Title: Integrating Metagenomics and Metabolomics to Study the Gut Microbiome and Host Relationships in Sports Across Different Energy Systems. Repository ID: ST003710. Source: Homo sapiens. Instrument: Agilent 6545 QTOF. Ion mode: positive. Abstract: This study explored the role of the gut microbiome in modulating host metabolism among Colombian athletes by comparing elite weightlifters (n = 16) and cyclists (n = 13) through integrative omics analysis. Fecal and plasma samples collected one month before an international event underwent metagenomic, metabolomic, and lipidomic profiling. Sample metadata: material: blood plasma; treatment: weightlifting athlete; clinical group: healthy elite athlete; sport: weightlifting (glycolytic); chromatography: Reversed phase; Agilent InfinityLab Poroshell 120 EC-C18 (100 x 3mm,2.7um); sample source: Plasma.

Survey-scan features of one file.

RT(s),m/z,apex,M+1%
518,882.153,7.3e3,-
518,881.752,6.5e3,83
518,471.271,5.0e3,-
518,290.270,4.7e3,-
518,882.354,4.4e3,-
518,416.214,4.2e3,-
518,1089.185,3.4e3,-
518,1093.808,3.4e3,-
518,1000.730,2.6e3,-
518,1085.861,2.5e3,-
518,702.341,2.5e3,24
518,1092.802,2.5e3,-
518,971.715,2.3e3,144
518,887.351,2.0e3,80
518,882.452,2.0e3,-
518,971.748,1.9e3,-
518,107.086,1.5e3,-
518,1080.675,1.5e3,-
518,1064.550,1.4e3,-
518,1014.521,1.4e3,-
518,67.998,1.4e3,-
518,1014.273,1.3e3,-
518,1000.007,1.2e3,-
518,882.302,1.2e3,-
519,979.781,5.7e3,-
519,881.652,4.2e3,-
519,985.719,3.5e3,-
519,1089.310,3.3e3,-
519,869.146,3.1e3,-
519,971.607,2.7e3,137
519,585.272,2.6e3,-
519,982.275,2.6e3,-
519,1089.425,2.3e3,-
519,971.494,2.2e3,205
519,882.556,2.2e3,-
519,1000.175,1.9e3,221
519,1089.817,1.8e3,-
519,1089.686,1.8e3,-
519,982.608,1.7e3,37
519,965.437,1.7e3,-
519,1083.800,1.7e3,-
519,288.156,1.6e3,-
519,1083.677,1.6e3,94
519,552.330,1.6e3,-
519,984.275,1.6e3,-
519,982.723,1.5e3,52
519,984.126,1.5e3,88
519,966.003,1.4e3,-
519,1093.097,1.3e3,-
519,1083.932,1.2e3,-
520,965.273,8.0e3,237
520,1086.233,7.3e3,-
520,1086.111,6.9e3,71
520,633.256,6.2e3,-
520,869.047,4.0e3,-
520,1089.563,3.2e3,-
520,965.161,3.2e3,111
520,1086.739,3.1e3,-
520,982.389,2.8e3,-
520,1092.671,2.5e3,-
520,979.278,2.5e3,-
520,985.606,2.3e3,-
520,1085.552,2.1e3,-
520,1050.161,2.0e3,73
520,965.885,1.9e3,-
520,1088.929,1.7e3,140
520,1050.286,1.5e3,-
520,1088.798,1.4e3,-
520,1089.848,1.4e3,-
520,1091.051,1.4e3,-
520,966.213,1.3e3,-
520,1092.541,1.3e3,-
520,965.047,1.2e3,185
521,980.112,4.9e3,79
521,1000.397,3.3e3,-
521,868.948,3.0e3,71
521,1000.280,2.5e3,107
521,985.493,2.2e3,-
521,968.270,1.8e3,-
521,881.902,1.7e3,-
521,868.843,1.4e3,162
521,1014.652,1.4e3,-
521,1074.047,1.2e3,-
521,977.714,1.2e3,-
521,966.097,1.2e3,-
521,968.161,1.2e3,142
521,643.790,1.2e3,-
522,1086.358,6.5e3,231
522,81.938,4.8e3,-
522,1073.424,3.4e3,83
522,1073.296,3.2e3,101
522,1073.676,3.0e3,-
522,1073.547,2.8e3,-
522,869.247,2.2e3,-
522,160.061,1.9e3,-
522,1050.413,1.7e3,-
522,968.397,1.7e3,-
522,538.351,1.1e3,-
523,373.274,6.4e3,-
523,431.277,4.8e3,-
